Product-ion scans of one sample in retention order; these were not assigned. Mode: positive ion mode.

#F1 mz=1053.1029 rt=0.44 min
m/z|abundance [%]
922.007|100
923.005|26
136.059|17
190.013|13
130.088|10
121.067|7
132.097|6
242.039|6
654.922|6
921.773|6
923.105|5
112.889|5
175.002|4

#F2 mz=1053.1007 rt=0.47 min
m/z|abundance [%]
922.008|100
923.016|18
132.100|10
190.017|6
176.999|6
175.002|5
136.062|5
924.029|5
977.896|4
536.130|4
130.085|3
324.070|3
265.083|3
132.067|3

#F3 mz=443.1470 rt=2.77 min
m/z|abundance [%]
233.068|100
234.077|44
152.055|25
136.063|23
137.129|15
204.067|15
337.219|15
148.044|15
239.119|15
84.044|14
224.825|14
226.165|14
422.208|14
236.147|14

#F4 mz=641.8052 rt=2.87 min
m/z|abundance [%]
556.751|100
557.258|81
471.716|53
472.221|52
171.075|36
127.085|27
557.755|26
86.092|23
276.117|20
143.082|20
500.223|18
410.254|17
641.807|17
171.113|17

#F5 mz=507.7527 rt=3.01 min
m/z|abundance [%]
286.139|100
383.190|49
195.088|40
178.057|33
381.211|27
171.079|26
353.215|23
365.157|20
351.182|20
116.069|19
167.094|18
440.206|16
127.085|15
173.088|15

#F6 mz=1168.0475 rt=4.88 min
m/z|abundance [%]
247.048|100
943.997|24
248.050|23
944.986|11
1152.732|11
980.708|11
104.118|10
140.070|10
922.757|10
269.017|10
249.722|9
985.226|9
207.775|9
758.402|9

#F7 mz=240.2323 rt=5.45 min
m/z|abundance [%]
184.074|100
159.068|58
172.074|28
185.081|24
168.083|23
194.081|12
183.066|12
120.043|12
130.064|11
198.088|10
172.109|9
169.085|8
226.073|8
129.042|8

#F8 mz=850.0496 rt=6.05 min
m/z|abundance [%]
437.195|100
438.193|46
808.002|20
387.011|16
416.220|15
437.248|14
439.203|13
750.104|13
207.761|12
381.909|11
248.092|11
109.105|10
149.071|10
816.472|10

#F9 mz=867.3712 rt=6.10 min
m/z|abundance [%]
453.167|100
454.169|33
455.173|10
437.191|7
456.163|7
310.231|4
438.192|4
393.309|3
60.994|3
444.349|3
453.238|3
307.842|3
455.238|3
649.059|3

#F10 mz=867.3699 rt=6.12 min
m/z|abundance [%]
453.168|100
454.170|29
455.168|15
456.170|5
437.195|4
367.911|2
309.088|2
437.299|2
332.167|2
327.151|2
604.533|1
305.697|1
364.947|1
446.446|1

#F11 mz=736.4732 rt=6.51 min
m/z|abundance [%]
437.191|100
184.073|42
438.194|38
388.252|14
337.029|14
402.417|13
455.272|12
435.075|12
599.511|12
522.247|11
526.161|11
679.076|11
363.043|10
476.193|10

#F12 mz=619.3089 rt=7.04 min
m/z|abundance [%]
619.307|100
481.220|18
352.314|14
293.150|12
89.064|11
323.204|11
320.270|11
184.090|10
495.098|10
498.656|10
242.927|9
449.863|9
101.060|9
118.920|9

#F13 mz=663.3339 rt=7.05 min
m/z|abundance [%]
663.329|100
101.022|14
104.108|13
210.970|13
135.082|12
136.084|11
237.114|11
561.413|11
511.149|11
544.339|11
195.993|10
375.334|10
505.047|10
324.245|10

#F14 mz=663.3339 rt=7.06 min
m/z|abundance [%]
663.336|100
184.067|16
208.116|13
462.853|12
550.311|11
345.061|11
104.104|11
240.150|11
438.789|11
146.065|11
242.952|11
243.132|10
252.257|10
435.128|9

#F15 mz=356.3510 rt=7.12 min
m/z|abundance [%]
356.352|100
106.088|23
189.116|18
312.323|18
139.047|17
105.031|15
338.388|14
184.070|13
338.338|11
226.210|10
161.095|10
293.136|10
102.091|10
201.093|10

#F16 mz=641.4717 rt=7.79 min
m/z|abundance [%]
343.222|100
344.225|25
345.239|21
321.240|15
264.272|8
346.244|6
322.244|4
242.289|3
296.245|3
131.053|3
221.019|3
230.759|3
145.065|3
413.336|3

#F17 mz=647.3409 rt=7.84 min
m/z|abundance [%]
647.342|100
184.072|40
321.237|25
346.242|23
573.426|16
186.072|15
344.238|14
280.153|14
371.213|13
351.143|12
368.231|12
264.267|12
343.230|12
405.361|12

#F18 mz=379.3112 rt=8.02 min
m/z|abundance [%]
379.308|100
182.087|17
195.089|15
193.098|9
233.099|8
321.138|8
111.024|8
323.186|8
195.020|8
377.304|8
170.008|7
264.269|7
84.111|7
124.996|7

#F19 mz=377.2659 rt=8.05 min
m/z|abundance [%]
182.085|100
137.134|70
161.093|62
333.295|57
159.083|55
295.244|54
165.124|53
360.133|51
185.051|47
359.714|47
304.125|45
332.309|45
218.036|44
324.206|43

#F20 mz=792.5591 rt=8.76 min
m/z|abundance [%]
184.072|100
605.549|13
185.075|13
651.531|13
606.547|11
788.624|10
164.006|8
736.527|8
650.528|8
737.451|7
124.996|6
186.097|6
335.243|6
790.580|5

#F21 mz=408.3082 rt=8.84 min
m/z|abundance [%]
184.071|100
250.173|62
264.267|59
136.071|49
178.114|34
192.137|33
248.157|32
265.267|32
164.101|31
94.026|30
266.167|30
331.816|30
135.001|29
154.943|29

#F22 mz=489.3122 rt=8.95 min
m/z|abundance [%]
489.314|100
125.065|6
210.187|6
221.099|6
242.286|6
101.066|5
184.078|5
411.318|5
346.266|5
377.231|5
210.214|5
229.071|5
174.178|5
375.291|5

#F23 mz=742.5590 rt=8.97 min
m/z|abundance [%]
184.073|100
605.550|33
683.487|27
603.537|23
146.980|21
742.561|21
604.537|18
682.474|17
558.485|16
602.521|15
601.519|11
185.081|9
684.494|9
538.538|8

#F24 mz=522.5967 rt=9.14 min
m/z|abundance [%]
522.596|100
117.082|13
198.127|11
205.914|11
476.357|10
184.073|10
437.270|10
144.080|10
223.994|9
97.095|9
424.328|9
481.244|9
122.060|9
172.030|9

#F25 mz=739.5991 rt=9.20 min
m/z|abundance [%]
184.071|100
381.298|61
185.075|40
681.499|31
146.983|30
603.542|27
599.502|25
697.473|21
600.532|20
556.503|18
602.539|18
683.490|16
601.523|15
164.011|15

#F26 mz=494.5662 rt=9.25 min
m/z|abundance [%]
494.565|100
200.130|16
212.086|15
252.084|14
193.117|14
307.114|14
208.894|14
383.360|14
323.178|13
184.074|13
215.951|13
159.088|13
286.110|12
93.069|12

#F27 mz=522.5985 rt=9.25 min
m/z|abundance [%]
522.597|100
133.086|13
284.294|12
425.254|12
195.125|12
478.403|11
153.128|11
217.197|11
278.280|11
184.072|10
283.165|10
379.279|10
419.030|10
457.502|10

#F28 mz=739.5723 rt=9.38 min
m/z|abundance [%]
184.073|100
599.509|31
603.531|31
601.523|30
682.477|29
164.007|25
602.520|24
683.493|23
146.984|19
556.501|17
680.499|17
736.581|17
559.484|16
97.102|16

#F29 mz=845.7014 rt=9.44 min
m/z|abundance [%]
184.072|100
661.607|17
662.605|12
185.081|10
786.596|9
110.104|8
666.638|8
782.566|7
725.502|7
333.234|7
115.118|6
762.601|6
783.568|6
322.008|6

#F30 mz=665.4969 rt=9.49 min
m/z|abundance [%]
665.494|100
264.270|42
282.283|16
662.470|14
495.267|13
353.228|12
409.262|12
81.073|10
230.140|10
313.279|10
520.504|9
523.461|9
461.789|9
236.236|9

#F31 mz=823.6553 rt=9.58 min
m/z|abundance [%]
423.324|100
184.072|48
441.341|29
442.341|26
424.326|23
640.487|18
635.533|14
464.356|13
173.067|12
765.499|12
277.233|11
459.455|11
523.497|11
264.273|10

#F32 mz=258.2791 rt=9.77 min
m/z|abundance [%]
175.061|100
188.071|45
147.066|32
186.057|18
133.047|17
167.061|14
134.069|14
176.083|13
159.086|13
162.058|13
198.100|13
217.146|13
132.065|12
187.052|12

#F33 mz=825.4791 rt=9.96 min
m/z|abundance [%]
184.074|100
305.977|65
264.270|41
306.982|27
282.277|19
185.083|17
726.551|14
249.113|13
369.293|13
95.084|13
630.619|13
526.353|13
631.614|12
206.057|12

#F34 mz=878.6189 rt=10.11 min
m/z|abundance [%]
536.504|100
264.268|51
305.979|48
518.495|43
537.508|33
184.074|29
699.568|28
265.268|23
268.003|21
268.999|21
700.556|19
284.003|18
698.552|18
264.210|17

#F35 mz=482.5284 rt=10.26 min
m/z|abundance [%]
482.529|100
254.289|38
480.551|37
441.304|20
228.265|18
336.366|18
118.087|17
228.223|16
164.117|16
415.895|14
172.169|12
188.063|12
368.355|12
287.160|12

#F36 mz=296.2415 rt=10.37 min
m/z|abundance [%]
296.240|100
148.085|27
213.117|25
100.020|24
211.109|23
145.077|21
137.060|19
226.144|19
212.122|18
255.127|18
266.156|18
194.191|18
172.089|18
112.021|17

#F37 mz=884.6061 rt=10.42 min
m/z|abundance [%]
884.613|100
283.020|29
882.505|28
305.976|21
580.186|16
85.100|16
417.254|16
324.030|15
880.445|15
118.067|15
760.561|15
117.097|15
163.158|14
495.160|14

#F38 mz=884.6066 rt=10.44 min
m/z|abundance [%]
884.608|100
283.021|14
881.466|12
681.559|11
305.986|10
313.272|10
825.060|10
571.420|10
814.553|9
881.660|9
175.134|9
230.152|9
882.658|9
821.501|8

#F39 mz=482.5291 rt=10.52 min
m/z|abundance [%]
482.527|100
480.518|47
254.279|40
326.313|30
336.358|27
464.501|20
439.385|16
464.528|15
228.229|13
300.830|13
132.102|13
366.407|13
254.253|13
256.267|12

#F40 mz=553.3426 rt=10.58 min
m/z|abundance [%]
497.279|100
550.627|46
498.290|43
441.216|24
551.625|22
415.318|18
254.283|16
224.235|13
499.407|13
97.097|12
269.298|12
534.552|12
240.276|12
377.320|12

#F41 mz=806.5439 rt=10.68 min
m/z|abundance [%]
738.547|100
184.073|64
739.554|40
804.544|23
740.554|20
623.525|19
749.519|15
760.546|15
89.057|13
520.509|13
86.092|13
101.056|13
806.553|13
641.521|13

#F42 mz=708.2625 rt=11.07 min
m/z|abundance [%]
667.238|100
669.232|65
668.242|64
184.072|30
670.242|29
641.510|12
158.067|12
124.998|12
708.257|12
672.200|11
685.240|10
142.190|10
651.212|10
317.119|9

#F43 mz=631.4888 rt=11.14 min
m/z|abundance [%]
629.475|100
631.490|89
629.573|17
217.192|16
457.416|15
433.318|15
628.595|15
184.076|15
575.332|15
89.057|14
339.288|14
628.352|14
319.226|14
613.477|14

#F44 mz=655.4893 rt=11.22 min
m/z|abundance [%]
655.490|100
375.245|21
317.207|17
166.094|17
653.651|17
150.134|16
134.090|15
158.963|14
281.166|13
116.086|13
588.530|12
586.500|12
381.125|12
443.206|11

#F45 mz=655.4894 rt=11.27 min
m/z|abundance [%]
655.484|100
317.214|32
96.133|19
373.241|18
414.112|17
190.153|16
130.080|15
644.861|15
441.344|15
539.212|15
121.102|14
318.202|14
373.030|14
203.181|13

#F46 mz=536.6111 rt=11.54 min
m/z|abundance [%]
282.280|100
262.254|45
536.614|36
265.268|29
299.063|28
264.266|25
300.317|22
533.468|22
150.046|19
223.108|18
283.318|17
282.315|17
95.958|17
216.926|17

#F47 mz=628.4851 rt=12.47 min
m/z|abundance [%]
560.500|100
561.501|61
625.548|17
562.508|15
174.146|13
242.851|13
270.237|12
358.948|12
577.535|11
560.595|11
355.295|11
168.056|10
162.045|10
314.334|9

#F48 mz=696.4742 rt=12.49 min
m/z|abundance [%]
560.501|100
561.505|35
694.621|20
562.507|15
325.291|11
378.451|11
300.847|10
299.958|9
490.918|9
313.148|9
148.114|9
393.186|9
694.559|9
184.071|9

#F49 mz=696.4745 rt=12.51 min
m/z|abundance [%]
560.503|100
561.504|32
694.630|26
562.507|15
535.725|9
652.588|9
693.592|9
380.260|9
693.645|9
133.086|8
460.453|8
386.378|8
162.909|7
161.128|7

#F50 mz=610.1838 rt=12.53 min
m/z|abundance [%]
355.070|100
356.070|41
285.010|32
167.055|32
299.064|29
221.084|26
357.075|26
239.095|26
281.049|22
415.038|22
240.094|19
287.003|18
300.067|17
149.044|15

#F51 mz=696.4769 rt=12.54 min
m/z|abundance [%]
560.500|100
561.505|34
562.509|17
694.621|11
264.126|6
434.022|6
279.232|6
283.259|5
515.505|5
133.084|5
89.057|5
316.896|5
585.595|5
292.296|5

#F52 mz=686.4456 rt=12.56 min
m/z|abundance [%]
560.498|100
561.507|30
264.275|17
562.504|14
282.323|13
313.723|12
117.087|11
559.484|11
87.044|11
182.121|10
206.145|10
686.451|10
492.987|10
682.609|10

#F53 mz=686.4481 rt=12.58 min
m/z|abundance [%]
560.500|100
484.252|34
561.505|31
562.511|17
683.528|14
81.066|14
549.489|13
217.130|13
459.528|12
483.430|11
149.084|11
682.775|11
684.618|11
571.487|10

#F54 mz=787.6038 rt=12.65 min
m/z|abundance [%]
184.072|100
560.497|24
785.598|20
164.009|11
185.083|11
226.027|11
785.530|11
124.084|9
148.979|9
783.606|9
785.751|9
123.094|9
647.498|9
784.697|9

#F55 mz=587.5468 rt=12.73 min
m/z|abundance [%]
587.547|100
585.513|16
135.077|13
203.176|13
172.093|12
282.320|11
223.143|11
359.077|10
585.556|9
487.480|9
492.536|9
391.054|9
226.943|8
256.955|8

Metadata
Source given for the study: Homo sapiens
Instrument: maXis
Preparation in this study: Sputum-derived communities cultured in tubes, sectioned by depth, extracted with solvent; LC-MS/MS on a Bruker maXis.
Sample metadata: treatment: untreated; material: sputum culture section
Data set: 3D WinCF Tubes
Keywords: cystic fibrosis
